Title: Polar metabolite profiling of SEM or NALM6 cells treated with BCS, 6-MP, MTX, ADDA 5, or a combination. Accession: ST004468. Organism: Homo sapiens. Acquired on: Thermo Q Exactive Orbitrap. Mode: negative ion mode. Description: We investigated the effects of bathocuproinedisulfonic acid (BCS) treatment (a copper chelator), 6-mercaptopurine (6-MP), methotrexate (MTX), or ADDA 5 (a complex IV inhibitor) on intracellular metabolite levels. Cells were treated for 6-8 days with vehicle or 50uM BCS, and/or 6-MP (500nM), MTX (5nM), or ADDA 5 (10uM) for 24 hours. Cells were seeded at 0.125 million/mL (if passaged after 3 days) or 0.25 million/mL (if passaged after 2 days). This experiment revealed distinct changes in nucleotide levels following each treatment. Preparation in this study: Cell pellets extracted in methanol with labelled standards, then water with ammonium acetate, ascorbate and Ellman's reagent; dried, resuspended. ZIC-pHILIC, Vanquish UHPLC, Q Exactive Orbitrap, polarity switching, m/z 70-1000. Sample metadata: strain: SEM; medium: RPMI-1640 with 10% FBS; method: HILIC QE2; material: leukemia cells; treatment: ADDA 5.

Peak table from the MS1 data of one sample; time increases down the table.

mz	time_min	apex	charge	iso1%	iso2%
193.036	7.25	3.9e5	-	-	-
301.068	7.25	3.7e5	-	-	-
88.988	7.25	3.7e5	-	-	-
73.029	7.25	3.6e5	-	-	-
429.079	7.25	3.5e5	1	21	-
149.037	7.25	3.5e5	-	-	-
157.027	7.25	3.2e5	-	-	-
202.037	7.25	3.1e5	-	-	-
492.067	7.25	3.1e5	-	-	-
257.031	7.25	3.1e5	-	-	-
203.057	7.25	3.0e5	-	-	-
373.022	7.25	3.0e5	-	-	-
72.993	7.25	2.7e5	-	-	-
200.057	7.25	2.7e5	-	-	-
113.037	7.25	2.7e5	-	-	-
179.047	7.25	2.7e5	-	-	-
136.042	7.25	2.6e5	-	-	-
383.074	7.25	2.6e5	-	-	-
147.058	7.25	2.6e5	-	-	-
393.049	7.25	2.5e5	-	-	-
457.057	7.25	2.4e5	-	-	-
199.073	7.25	2.3e5	-	-	-
125.037	7.25	2.3e5	-	-	-
193.063	7.25	2.1e5	-	-	-
319.048	7.25	2.1e5	-	-	-
224.068	7.25	2.1e5	-	-	-
447.059	7.25	2.0e5	-	-	-
417.048	7.25	2.0e5	-	-	-
91.249	7.25	2.0e5	-	-	-
341.099	7.25	2.0e5	-	-	-
204.052	7.25	1.9e5	-	-	-
115.041	7.25	1.8e5	-	-	-
161.047	7.25	1.8e5	-	-	-
325.104	7.25	1.8e5	-	-	-
511.075	7.25	1.8e5	-	-	-
376.058	7.25	1.7e5	-	-	-
167.047	7.25	1.7e5	-	-	-
229.036	7.25	1.7e5	-	-	-
291.974	7.25	1.6e5	-	-	-
300.036	7.25	1.6e5	-	-	-
211.073	7.25	1.6e5	-	-	-
295.094	7.25	1.6e5	-	-	-
368.982	7.25	1.6e5	-	-	-
318.047	7.25	1.6e5	-	-	-
377.073	7.25	1.5e5	-	-	-
535.076	7.25	1.5e5	-	-	-
240.013	7.25	1.5e5	-	-	-
347.043	7.25	1.5e5	-	-	-
270.062	7.25	1.5e5	-	-	-
328.068	7.25	1.5e5	-	-	-
137.073	7.25	1.5e5	-	-	-
375.105	7.25	1.5e5	-	-	-
311.089	7.25	1.4e5	-	-	-
357.094	7.25	1.4e5	-	-	-
389.053	7.25	1.4e5	-	-	-
301.104	7.25	1.4e5	-	-	-
315.073	7.25	1.3e5	-	-	-
299.089	7.25	1.3e5	-	-	-
243.062	7.25	1.3e5	-	-	-
547.153	7.25	1.2e5	-	-	-
377.054	7.27	4.1e5	-	-	-
425.085	7.27	3.0e5	-	-	-
286.057	7.27	2.3e5	-	-	-
401.084	7.27	1.3e5	-	-	-
507.018	7.27	1.3e5	-	-	-
518.963	7.27	1.8e6	1	20	14
275.021	7.27	1.1e6	1	9	-
593.960	7.27	7.5e5	1	28	19
201.982	7.27	6.4e5	-	-	-
289.057	7.27	5.2e5	-	-	-
248.078	7.27	4.8e5	-	-	-
245.031	7.27	4.8e5	-	-	-
121.031	7.27	4.3e5	-	-	-
381.970	7.27	4.2e5	-	-	-
292.067	7.27	4.1e5	-	-	-
133.016	7.27	3.5e5	-	-	-
140.037	7.27	3.4e5	-	-	-
263.041	7.27	3.3e5	-	-	-
169.015	7.27	3.2e5	-	-	-
126.021	7.27	3.2e5	-	-	-
225.052	7.27	3.2e5	-	-	-
215.068	7.27	2.9e5	-	-	-
200.021	7.27	2.8e5	-	-	-
227.068	7.27	2.7e5	-	-	-
188.021	7.27	2.7e5	-	-	-
359.063	7.27	2.3e5	-	-	-
563.108	7.27	2.1e5	-	-	-
118.052	7.27	1.8e5	-	-	-
213.052	7.27	1.8e5	-	-	-
185.970	7.27	1.6e5	-	-	-
195.042	7.27	1.6e5	-	-	-
184.062	7.27	1.6e5	-	-	-
245.011	7.27	1.6e5	-	-	-
314.052	7.27	1.5e5	-	-	-
232.047	7.27	1.5e5	-	-	-
463.055	7.27	1.4e5	-	-	-
353.976	7.27	1.3e5	-	-	-
387.105	7.27	1.3e5	-	-	-
307.067	7.29	7.8e5	1	13	-
302.052	7.29	5.8e5	-	-	-
